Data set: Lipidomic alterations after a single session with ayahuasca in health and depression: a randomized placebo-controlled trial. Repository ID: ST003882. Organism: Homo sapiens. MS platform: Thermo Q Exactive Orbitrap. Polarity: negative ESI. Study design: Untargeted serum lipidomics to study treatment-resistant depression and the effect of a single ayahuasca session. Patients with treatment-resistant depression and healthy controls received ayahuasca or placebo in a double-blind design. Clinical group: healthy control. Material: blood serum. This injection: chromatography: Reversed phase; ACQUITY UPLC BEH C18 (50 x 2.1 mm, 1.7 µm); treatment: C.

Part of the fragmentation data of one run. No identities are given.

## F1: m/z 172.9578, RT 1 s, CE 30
|M/Z|INTENSITY|
|-----|-----|
|76.970|3|
|154.947|100|
|155.947|11|
|156.943|2|
|171.139|2|
|172.958|14|

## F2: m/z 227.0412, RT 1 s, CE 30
|M/Z|INTENSITY|
|-----|-----|
|59.014|100|
|60.017|2|
|149.010|1|
|167.020|4|

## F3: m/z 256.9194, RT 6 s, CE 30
|M/Z|INTENSITY|
|-----|-----|
|59.014|1|
|80.917|10|
|82.954|69|
|84.951|8|
|87.009|2|
|154.947|4|
|194.927|3|
|196.994|4|
|255.197|3|
|255.233|100|

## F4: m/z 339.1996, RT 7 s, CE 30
|M/Z|INTENSITY|
|-----|-----|
|59.014|3|
|82.954|10|
|84.951|25|
|87.009|1|
|88.988|11|
|91.919|1|
|96.960|1|
|124.992|2|
|183.011|7|
|339.200|100|

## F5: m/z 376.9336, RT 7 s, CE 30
|M/Z|INTENSITY|
|-----|-----|
|59.014|4|
|82.954|8|
|96.960|11|
|124.991|100|
|125.995|3|
|208.976|4|
|226.987|45|
|227.987|7|
|317.037|13|
|318.037|4|

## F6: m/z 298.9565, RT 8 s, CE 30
|M/Z|INTENSITY|
|-----|-----|
|59.014|100|
|60.017|2|
|82.954|3|
|96.960|4|
|124.991|28|
|149.009|3|
|239.060|6|
|297.153|17|
|297.243|6|
|297.280|2|

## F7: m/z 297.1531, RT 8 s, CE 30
|M/Z|INTENSITY|
|-----|-----|
|59.014|100|
|79.957|2|
|82.954|5|
|96.960|6|
|124.991|45|
|149.009|3|
|183.012|6|
|239.060|9|
|277.878|4|
|297.153|64|

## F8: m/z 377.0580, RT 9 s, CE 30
|M/Z|INTENSITY|
|-----|-----|
|59.014|3|
|82.954|6|
|96.960|9|
|124.991|100|
|208.977|4|
|210.955|2|
|226.987|38|
|227.987|6|
|317.037|12|
|318.037|3|

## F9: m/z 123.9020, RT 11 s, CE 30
|M/Z|INTENSITY|
|-----|-----|
|79.957|2|
|96.960|100|
|123.902|7|

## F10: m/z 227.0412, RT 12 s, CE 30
|M/Z|INTENSITY|
|-----|-----|
|59.014|100|
|60.017|2|
|167.020|4|

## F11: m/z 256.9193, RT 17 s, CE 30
|M/Z|INTENSITY|
|-----|-----|
|80.917|7|
|82.954|97|
|84.951|10|
|154.947|9|
|155.947|2|
|172.958|8|
|173.957|2|
|196.995|5|
|255.196|5|
|255.233|100|

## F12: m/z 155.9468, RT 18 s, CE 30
|M/Z|INTENSITY|
|-----|-----|
|59.014|100|
|60.017|3|
|91.917|2|
|94.981|3|
|96.960|8|
|98.955|1|
|111.082|2|
|113.061|3|
|113.097|3|
|155.947|11|

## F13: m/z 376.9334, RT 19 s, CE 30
|M/Z|INTENSITY|
|-----|-----|
|59.014|5|
|61.988|4|
|82.954|21|
|96.960|10|
|124.991|100|
|208.976|7|
|226.987|48|
|227.987|9|
|317.037|13|
|318.037|4|

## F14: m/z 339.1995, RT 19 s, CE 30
|M/Z|INTENSITY|
|-----|-----|
|59.014|3|
|67.897|1|
|82.954|13|
|84.951|57|
|86.955|2|
|88.988|2|
|147.145|1|
|166.061|1|
|183.012|7|
|339.200|100|

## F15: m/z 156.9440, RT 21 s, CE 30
|M/Z|INTENSITY|
|-----|-----|
|59.014|100|
|60.017|5|
|96.960|5|
|112.938|2|
|113.061|5|
|113.097|3|
|115.921|3|
|123.902|2|
|154.947|55|
|156.944|13|

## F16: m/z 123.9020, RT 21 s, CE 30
|M/Z|INTENSITY|
|-----|-----|
|79.957|2|
|96.960|100|
|123.902|14|

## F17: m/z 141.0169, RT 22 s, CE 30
|M/Z|INTENSITY|
|-----|-----|
|59.014|100|
|60.017|3|

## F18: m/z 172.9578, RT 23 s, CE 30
|M/Z|INTENSITY|
|-----|-----|
|76.970|3|
|154.947|100|
|155.947|11|
|156.943|2|
|171.139|1|
|172.958|14|

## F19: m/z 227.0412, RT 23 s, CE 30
|M/Z|INTENSITY|
|-----|-----|
|59.014|100|
|60.017|3|
|167.020|4|

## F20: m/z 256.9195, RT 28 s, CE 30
|M/Z|INTENSITY|
|-----|-----|
|59.014|2|
|82.954|56|
|84.951|6|
|154.947|17|
|155.946|3|
|156.944|3|
|172.958|12|
|196.994|5|
|255.198|4|
|255.233|100|

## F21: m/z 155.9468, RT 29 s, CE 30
|M/Z|INTENSITY|
|-----|-----|
|59.014|100|
|60.017|2|
|73.029|1|
|91.918|2|
|94.980|3|
|96.960|2|
|111.081|1|
|113.060|2|
|113.097|2|
|155.947|11|

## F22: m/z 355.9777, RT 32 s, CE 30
|M/Z|INTENSITY|
|-----|-----|
|59.014|6|
|61.988|100|
|87.009|1|
|232.926|2|
|254.908|1|
|274.972|2|
|275.880|1|
|276.877|2|
|297.151|1|
|336.937|1|

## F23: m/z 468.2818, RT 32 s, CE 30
|M/Z|INTENSITY|
|-----|-----|
|59.014|28|
|60.017|3|
|61.988|100|
|274.881|10|
|292.891|20|
|352.861|2|
|370.868|44|
|389.259|3|
|406.290|3|
|407.280|3|

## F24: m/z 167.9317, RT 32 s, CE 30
|M/Z|INTENSITY|
|-----|-----|
|61.988|77|
|76.970|71|
|82.954|100|
|84.951|12|
|94.981|34|
|125.097|31|
|132.868|27|
|134.865|15|
|149.009|58|
|150.989|33|

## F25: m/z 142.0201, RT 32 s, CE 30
|M/Z|INTENSITY|
|-----|-----|
|59.014|100|
|60.017|3|
|82.954|1|

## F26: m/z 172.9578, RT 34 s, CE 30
|M/Z|INTENSITY|
|-----|-----|
|76.970|3|
|154.947|100|
|155.947|12|
|156.943|2|
|171.139|2|
|172.958|13|

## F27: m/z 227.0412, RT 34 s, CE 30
|M/Z|INTENSITY|
|-----|-----|
|59.014|100|
|60.017|3|
|167.020|4|

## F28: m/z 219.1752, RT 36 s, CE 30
|M/Z|INTENSITY|
|-----|-----|
|59.014|11|
|60.017|1|
|61.988|1|
|154.947|2|
|156.944|1|
|172.958|2|
|174.993|4|
|175.996|1|
|217.003|3|
|219.175|100|

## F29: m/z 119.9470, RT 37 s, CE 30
|M/Z|INTENSITY|
|-----|-----|
|59.014|20|
|61.988|100|
|93.035|9|
|118.041|2|
|119.947|3|

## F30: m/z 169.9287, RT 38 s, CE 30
|M/Z|INTENSITY|
|-----|-----|
|61.988|100|
|76.970|3|
|82.954|79|
|84.951|75|
|125.097|17|
|127.077|4|
|127.113|4|
|132.868|5|
|134.865|12|
|150.989|6|

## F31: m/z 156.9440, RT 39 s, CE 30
|M/Z|INTENSITY|
|-----|-----|
|59.014|100|
|60.017|6|
|69.002|2|
|96.977|2|
|100.933|5|
|113.097|3|
|115.921|5|
|139.077|3|
|154.947|53|
|156.944|11|

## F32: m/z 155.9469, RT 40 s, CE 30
|M/Z|INTENSITY|
|-----|-----|
|59.014|100|
|60.017|2|
|76.970|1|
|91.917|1|
|94.980|2|
|96.960|1|
|113.060|3|
|113.097|1|
|139.077|1|
|155.947|9|

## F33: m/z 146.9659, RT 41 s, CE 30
|M/Z|INTENSITY|
|-----|-----|
|61.988|100|

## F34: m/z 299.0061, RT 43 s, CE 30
|M/Z|INTENSITY|
|-----|-----|
|59.014|100|
|61.988|2|
|82.954|3|
|149.010|2|
|174.992|6|
|217.003|23|
|232.926|3|
|239.059|6|
|297.152|7|
|297.244|5|

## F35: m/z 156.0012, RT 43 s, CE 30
|M/Z|INTENSITY|
|-----|-----|
|59.014|100|
|60.017|2|
|71.050|1|
|94.980|2|
|96.960|2|
|111.081|2|
|113.061|2|

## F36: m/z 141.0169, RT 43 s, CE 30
|M/Z|INTENSITY|
|-----|-----|
|59.014|100|
|60.017|3|

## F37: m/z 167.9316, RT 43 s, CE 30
|M/Z|INTENSITY|
|-----|-----|
|61.988|75|
|76.970|14|
|82.954|100|
|84.951|10|
|94.981|5|
|125.097|9|
|132.867|4|
|149.009|16|
|150.989|6|
|167.931|3|

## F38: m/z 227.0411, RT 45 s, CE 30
|M/Z|INTENSITY|
|-----|-----|
|59.014|100|
|60.017|2|
|167.020|4|

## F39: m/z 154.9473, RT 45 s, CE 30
|M/Z|INTENSITY|
|-----|-----|
|59.014|52|
|60.017|1|
|79.957|1|
|92.928|1|
|94.925|6|
|94.981|2|
|96.922|2|
|96.960|100|
|154.947|29|

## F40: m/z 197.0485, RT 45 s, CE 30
|M/Z|INTENSITY|
|-----|-----|
|59.014|17|
|86.007|17|
|87.003|100|
|96.960|1|
|139.007|1|
|160.842|1|
|162.839|1|

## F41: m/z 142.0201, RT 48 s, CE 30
|M/Z|INTENSITY|
|-----|-----|
|59.014|100|
|60.017|3|
|82.954|1|

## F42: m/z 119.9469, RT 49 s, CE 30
|M/Z|INTENSITY|
|-----|-----|
|59.014|7|
|61.988|100|
|93.034|3|
|119.947|3|

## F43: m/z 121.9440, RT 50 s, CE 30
|M/Z|INTENSITY|
|-----|-----|
|61.988|100|
|63.993|1|
|93.035|5|
|119.947|1|
|121.944|1|

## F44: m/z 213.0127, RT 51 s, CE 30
|M/Z|INTENSITY|
|-----|-----|
|61.988|47|
|114.936|6|
|126.987|3|
|128.035|25|
|154.947|100|
|172.958|14|
|196.994|11|
|197.992|4|
|211.134|5|
|213.014|4|

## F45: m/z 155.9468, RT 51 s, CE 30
|M/Z|INTENSITY|
|-----|-----|
|59.014|100|
|60.017|2|
|73.029|3|
|75.008|1|
|94.980|1|
|95.050|2|
|96.960|2|
|113.061|2|
|113.097|1|
|155.947|8|

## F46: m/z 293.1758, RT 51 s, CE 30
|M/Z|INTENSITY|
|-----|-----|
|71.014|9|
|220.146|37|
|221.154|100|
|222.158|14|
|232.924|40|
|236.105|90|
|237.109|14|
|274.881|38|
|275.880|9|
|293.176|10|

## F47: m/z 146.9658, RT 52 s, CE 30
|M/Z|INTENSITY|
|-----|-----|
|61.988|100|
|146.966|1|

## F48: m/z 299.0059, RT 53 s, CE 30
|M/Z|INTENSITY|
|-----|-----|
|59.014|100|
|61.988|3|
|149.010|3|
|174.992|10|
|217.003|40|
|218.007|2|
|232.925|3|
|239.060|6|
|297.153|11|
|297.243|6|

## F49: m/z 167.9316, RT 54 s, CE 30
|M/Z|INTENSITY|
|-----|-----|
|61.988|74|
|76.970|11|
|82.954|100|
|84.951|10|
|94.981|4|
|125.097|6|
|149.009|9|
|150.009|1|
|150.989|5|
|167.931|3|

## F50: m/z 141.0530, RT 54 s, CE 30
|M/Z|INTENSITY|
|-----|-----|
|59.014|100|
|60.017|3|

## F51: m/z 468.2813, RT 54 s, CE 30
|M/Z|INTENSITY|
|-----|-----|
|59.014|60|
|60.017|4|
|61.988|100|
|141.017|13|
|292.891|2|
|370.870|6|
|389.255|3|
|406.288|6|
|407.284|4|
|408.285|2|

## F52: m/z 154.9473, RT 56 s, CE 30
|M/Z|INTENSITY|
|-----|-----|
|59.014|100|
|60.017|2|
|73.029|2|
|76.970|1|
|94.981|2|
|111.081|1|
|113.061|1|
|154.947|76|

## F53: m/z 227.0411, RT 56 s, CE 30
|M/Z|INTENSITY|
|-----|-----|
|59.014|100|
|60.017|2|
|167.020|3|

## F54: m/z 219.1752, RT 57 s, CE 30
|M/Z|INTENSITY|
|-----|-----|
|59.014|10|
|60.017|1|
|154.947|1|
|156.944|1|
|172.958|2|
|174.992|4|
|175.995|1|
|178.985|1|
|217.002|1|
|219.175|100|

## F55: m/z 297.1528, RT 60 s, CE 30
|M/Z|INTENSITY|
|-----|-----|
|59.014|100|
|61.988|8|
|135.031|2|
|154.947|11|
|174.992|15|
|183.012|8|
|215.005|4|
|217.003|75|
|239.059|6|
|297.153|93|

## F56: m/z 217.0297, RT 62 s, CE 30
|M/Z|INTENSITY|
|-----|-----|
|59.014|100|
|60.017|3|
|154.947|34|
|155.947|8|
|156.943|7|
|172.958|6|
|174.992|51|
|175.995|3|
|196.994|3|
|215.008|3|

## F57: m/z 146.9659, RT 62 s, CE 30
|M/Z|INTENSITY|
|-----|-----|
|61.988|100|

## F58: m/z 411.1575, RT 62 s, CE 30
|M/Z|INTENSITY|
|-----|-----|
|59.014|81|
|61.988|100|
|82.954|58|
|91.918|55|
|232.925|24|
|254.906|60|
|325.184|65|
|370.871|24|

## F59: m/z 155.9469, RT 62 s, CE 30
|M/Z|INTENSITY|
|-----|-----|
|59.014|100|
|60.017|2|
|113.061|2|
|113.097|1|
|155.947|9|

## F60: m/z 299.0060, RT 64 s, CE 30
|M/Z|INTENSITY|
|-----|-----|
|59.014|100|
|61.988|2|
|82.954|2|
|174.992|9|
|217.003|35|
|218.007|3|
|232.924|3|
|239.060|5|
|297.152|7|
|297.245|6|

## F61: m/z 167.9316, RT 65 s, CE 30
|M/Z|INTENSITY|
|-----|-----|
|61.988|76|
|76.970|9|
|82.954|100|
|84.951|12|
|94.981|3|
|125.097|7|
|149.009|9|
|150.989|5|
|153.006|2|
|167.931|3|

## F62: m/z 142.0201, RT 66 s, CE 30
|M/Z|INTENSITY|
|-----|-----|
|59.014|100|
|60.017|3|

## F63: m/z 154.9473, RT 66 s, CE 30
|M/Z|INTENSITY|
|-----|-----|
|59.014|100|
|60.017|2|
|73.029|2|
|94.981|3|
|113.061|1|
|154.947|78|

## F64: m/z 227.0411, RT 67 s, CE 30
|M/Z|INTENSITY|
|-----|-----|
|59.014|100|
|60.017|3|
|167.020|4|

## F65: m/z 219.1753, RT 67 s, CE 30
|M/Z|INTENSITY|
|-----|-----|
|59.014|10|
|60.017|1|
|61.988|1|
|135.030|1|
|154.948|2|
|172.958|2|
|174.992|5|
|175.996|1|
|217.003|2|
|219.175|100|

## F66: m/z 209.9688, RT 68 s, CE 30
|M/Z|INTENSITY|
|-----|-----|
|59.014|6|
|61.988|12|
|96.960|11|
|124.991|100|
|127.001|5|
|130.087|4|
|154.947|4|
|167.020|7|
|167.144|3|
|172.957|5|

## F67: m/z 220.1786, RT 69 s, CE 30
|M/Z|INTENSITY|
|-----|-----|
|59.014|22|
|61.988|3|
|123.902|4|
|135.030|4|
|154.947|7|
|164.072|5|
|172.957|8|
|178.985|5|
|220.178|100|

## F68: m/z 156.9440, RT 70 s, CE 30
|M/Z|INTENSITY|
|-----|-----|
|59.014|100|
|60.017|4|
|74.025|2|
|91.919|1|
|100.934|1|
|113.061|2|
|113.097|2|
|115.921|2|
|154.947|26|
|156.943|7|

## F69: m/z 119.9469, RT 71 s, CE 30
|M/Z|INTENSITY|
|-----|-----|
|59.014|13|
|61.988|100|
|93.034|5|
|118.041|1|
|119.947|2|

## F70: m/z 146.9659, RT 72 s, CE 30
|M/Z|INTENSITY|
|-----|-----|
|61.988|100|

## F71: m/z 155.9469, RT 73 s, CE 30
|M/Z|INTENSITY|
|-----|-----|
|59.014|100|
|60.017|2|
|74.025|3|
|94.980|1|
|113.061|1|
|155.947|5|

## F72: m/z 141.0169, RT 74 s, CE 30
|M/Z|INTENSITY|
|-----|-----|
|59.014|100|
|60.017|3|

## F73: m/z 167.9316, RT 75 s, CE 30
|M/Z|INTENSITY|
|-----|-----|
|61.988|76|
|76.970|7|
|82.954|100|
|84.951|10|
|94.981|3|
|125.097|5|
|149.009|6|
|150.989|3|
|166.051|2|
|167.932|3|

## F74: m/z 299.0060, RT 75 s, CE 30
|M/Z|INTENSITY|
|-----|-----|
|59.014|100|
|82.954|3|
|154.948|3|
|174.992|11|
|217.003|44|
|218.007|3|
|232.925|3|
|239.060|4|
|297.153|7|
|297.245|8|

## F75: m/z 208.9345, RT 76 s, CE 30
|M/Z|INTENSITY|
|-----|-----|
|59.014|6|
|61.988|13|
|96.960|11|
|124.991|100|
|127.001|6|
|154.947|3|
|167.020|8|
|172.958|4|
|207.012|4|
|207.139|2|

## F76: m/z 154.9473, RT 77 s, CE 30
|M/Z|INTENSITY|
|-----|-----|
|59.014|100|
|60.017|2|
|73.029|1|
|74.025|4|
|94.981|2|
|113.061|1|
|154.947|72|

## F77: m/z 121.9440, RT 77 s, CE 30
|M/Z|INTENSITY|
|-----|-----|
|61.988|100|
|93.035|7|
|94.030|1|
|94.980|2|
|95.014|2|
|121.944|2|

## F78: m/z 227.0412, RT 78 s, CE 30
|M/Z|INTENSITY|
|-----|-----|
|59.014|100|
|60.017|2|
|145.062|5|
|167.020|4|

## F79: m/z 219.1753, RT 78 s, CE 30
|M/Z|INTENSITY|
|-----|-----|
|59.014|13|
|60.017|1|
|61.988|1|
|154.947|2|
|156.944|1|
|172.958|2|
|174.992|3|
|175.995|1|
|217.003|2|
|219.175|100|

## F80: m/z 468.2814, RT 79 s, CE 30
|M/Z|INTENSITY|
|-----|-----|
|59.014|47|
|60.017|3|
|61.988|100|
|141.017|5|
|292.891|3|
|370.868|7|
|389.256|3|
|390.259|2|
|406.289|5|
|407.277|4|

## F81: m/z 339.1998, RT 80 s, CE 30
|M/Z|INTENSITY|
|-----|-----|
|59.014|3|
|61.988|4|
|172.958|2|
|183.011|8|
|194.939|2|
|255.233|1|
|255.905|2|
|256.904|4|
|337.206|2|
|339.200|100|

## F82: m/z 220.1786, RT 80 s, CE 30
|M/Z|INTENSITY|
|-----|-----|
|59.014|22|
|61.988|3|
|123.902|3|
|135.030|3|
|154.947|7|
|172.958|6|
|178.985|5|
|220.179|100|

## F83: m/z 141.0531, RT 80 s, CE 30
|M/Z|INTENSITY|
|-----|-----|
|59.014|100|
|60.017|3|

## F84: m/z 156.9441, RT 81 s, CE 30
|M/Z|INTENSITY|
|-----|-----|
|59.014|100|
|60.017|4|
|91.917|1|
|154.947|10|
|156.944|2|

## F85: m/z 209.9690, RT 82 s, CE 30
|M/Z|INTENSITY|
|-----|-----|
|59.014|5|
|61.988|9|
|96.960|11|
|124.991|100|
|125.995|3|
|127.001|5|
|129.055|2|
|154.948|3|
|167.020|7|
|172.958|5|

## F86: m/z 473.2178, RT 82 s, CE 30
|M/Z|INTENSITY|
|-----|-----|
|59.014|100|
|60.017|2|
|61.988|8|
|82.954|2|
|87.009|2|
|314.873|4|
|374.840|2|
|378.869|2|
|392.851|17|
|456.843|2|

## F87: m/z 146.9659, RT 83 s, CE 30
|M/Z|INTENSITY|
|-----|-----|
|61.988|100|

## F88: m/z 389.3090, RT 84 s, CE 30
|M/Z|INTENSITY|
|-----|-----|
|59.014|100|
|61.988|8|
|127.001|2|
|141.017|6|
|232.924|6|
|274.880|3|
|282.994|3|
|292.892|3|
|299.026|5|
|370.867|2|

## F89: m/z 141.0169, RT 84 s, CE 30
|M/Z|INTENSITY|
|-----|-----|
|59.014|100|
|60.017|2|

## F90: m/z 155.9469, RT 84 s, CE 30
|M/Z|INTENSITY|
|-----|-----|
|59.014|100|
|155.947|2|

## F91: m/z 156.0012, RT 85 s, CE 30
|M/Z|INTENSITY|
|-----|-----|
|59.014|100|
|60.017|1|

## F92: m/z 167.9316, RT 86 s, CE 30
|M/Z|INTENSITY|
|-----|-----|
|61.988|75|
|76.970|8|
|82.954|100|
|84.951|11|
|94.981|3|
|125.097|7|
|149.009|7|
|150.989|4|
|153.007|2|
|167.932|4|

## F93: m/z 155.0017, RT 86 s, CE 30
|M/Z|INTENSITY|
|-----|-----|
|59.014|100|
|60.017|2|
|91.918|1|
|94.980|2|

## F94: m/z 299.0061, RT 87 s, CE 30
|M/Z|INTENSITY|
|-----|-----|
|59.014|100|
|82.954|3|
|154.947|3|
|174.993|11|
|200.945|3|
|217.003|50|
|218.006|4|
|239.059|6|
|297.153|9|
|297.244|9|

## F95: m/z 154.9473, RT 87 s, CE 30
|M/Z|INTENSITY|
|-----|-----|
|59.014|100|
|60.017|2|
|73.029|1|
|74.025|1|
|94.980|2|
|113.061|1|
|154.947|65|

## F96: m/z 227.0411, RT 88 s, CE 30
|M/Z|INTENSITY|
|-----|-----|
|59.014|100|
|60.017|2|
|167.020|4|

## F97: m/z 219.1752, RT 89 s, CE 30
|M/Z|INTENSITY|
|-----|-----|
|59.014|13|
|60.017|1|
|61.988|1|
|154.947|1|
|172.957|2|
|174.992|3|
|175.996|1|
|178.985|1|
|217.002|2|
|219.175|100|

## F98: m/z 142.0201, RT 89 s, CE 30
|M/Z|INTENSITY|
|-----|-----|
|59.014|100|
|60.017|3|

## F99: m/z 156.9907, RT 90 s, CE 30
|M/Z|INTENSITY|
|-----|-----|
|59.014|100|
|60.017|3|
|115.921|1|
|154.947|9|

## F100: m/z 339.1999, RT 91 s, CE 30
|M/Z|INTENSITY|
|-----|-----|
|59.014|7|
|61.988|11|
|91.916|6|
|172.958|7|
|183.012|4|
|194.940|5|
|254.906|5|
|255.906|7|
|256.903|9|
|339.200|100|

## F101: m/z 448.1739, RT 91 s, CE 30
|M/Z|INTENSITY|
|-----|-----|
|59.014|4|
|61.988|100|
|299.028|1|
|412.825|2|

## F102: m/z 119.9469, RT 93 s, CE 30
|M/Z|INTENSITY|
|-----|-----|
|59.014|13|
|61.988|100|
|93.034|6|
|118.041|1|
|119.947|2|

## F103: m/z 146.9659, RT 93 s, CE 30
|M/Z|INTENSITY|
|-----|-----|
|61.988|100|
|146.966|1|

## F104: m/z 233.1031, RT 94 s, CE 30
|M/Z|INTENSITY|
|-----|-----|
|149.009|7|
|154.947|31|
|155.947|4|
|172.958|31|
|173.957|4|
|214.914|100|
|215.913|15|
|216.911|8|
|217.072|12|
|233.103|22|

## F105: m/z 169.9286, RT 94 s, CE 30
|M/Z|INTENSITY|
|-----|-----|
|61.988|100|
|82.954|73|
|84.951|71|
|89.024|3|
|125.097|10|
|127.112|2|
|150.989|2|
|153.092|3|
|167.931|2|
|169.929|2|

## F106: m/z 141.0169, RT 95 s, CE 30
|M/Z|INTENSITY|
|-----|-----|
|59.014|100|
|60.017|3|

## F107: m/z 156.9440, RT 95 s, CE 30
|M/Z|INTENSITY|
|-----|-----|
|59.014|100|
|60.017|3|
|100.933|1|
|113.061|1|
|113.097|1|
|115.920|1|
|154.947|10|
|156.944|2|

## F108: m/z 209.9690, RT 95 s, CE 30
|M/Z|INTENSITY|
|-----|-----|
|59.014|4|
|61.988|11|
|96.960|10|
|124.991|100|
|127.001|4|
|129.056|3|
|154.947|5|
|167.021|6|
|172.957|6|
|208.099|2|

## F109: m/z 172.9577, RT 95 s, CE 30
|M/Z|INTENSITY|
|-----|-----|
|76.970|3|
|154.947|100|
|155.947|11|
|156.943|2|
|171.139|2|
|172.958|13|

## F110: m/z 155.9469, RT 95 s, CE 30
|M/Z|INTENSITY|
|-----|-----|
|59.014|100|
|60.017|1|
|94.980|1|
|113.061|1|
|155.947|3|

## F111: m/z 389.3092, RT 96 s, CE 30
|M/Z|INTENSITY|
|-----|-----|
|59.014|100|
|60.017|3|
|61.988|9|
|141.016|8|
|232.925|4|
|274.880|4|
|282.996|2|
|299.026|6|
|330.891|2|
|354.821|3|

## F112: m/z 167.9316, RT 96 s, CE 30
|M/Z|INTENSITY|
|-----|-----|
|61.988|72|
|76.970|6|
|82.954|100|
|84.951|11|
|94.981|2|
|125.097|5|
|149.009|5|
|150.989|3|
|166.050|2|
|167.931|3|

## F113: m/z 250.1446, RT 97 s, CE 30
|M/Z|INTENSITY|
|-----|-----|
|59.014|2|
|59.063|1|
|61.988|5|
|82.955|2|
|204.029|2|
|214.914|4|
|232.925|16|
|233.923|3|
|250.145|100|

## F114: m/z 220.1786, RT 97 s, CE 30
|M/Z|INTENSITY|
|-----|-----|
|59.014|27|
|61.988|4|
|112.986|3|
|123.902|5|
|154.948|8|
|172.958|11|
|178.985|6|
|220.179|100|

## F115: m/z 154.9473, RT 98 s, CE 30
|M/Z|INTENSITY|
|-----|-----|
|59.014|100|
|60.017|2|
|73.029|1|
|94.981|3|
|95.050|1|
|111.081|1|
|113.061|1|
|154.947|73|

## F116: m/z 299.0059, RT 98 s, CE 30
|M/Z|INTENSITY|
|-----|-----|
|59.014|100|
|61.988|4|
|82.954|3|
|174.992|13|
|217.003|50|
|218.006|3|
|232.925|4|
|239.059|6|
|297.153|9|
|297.243|8|

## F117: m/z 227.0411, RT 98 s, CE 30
|M/Z|INTENSITY|
|-----|-----|
|59.014|100|
|60.017|2|
|167.020|3|
|225.186|1|

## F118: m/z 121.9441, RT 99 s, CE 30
|M/Z|INTENSITY|
|-----|-----|
|61.988|100|
|63.993|1|
|93.035|7|
|94.030|2|
|94.981|2|
|95.014|1|
|119.947|1|
|121.944|2|
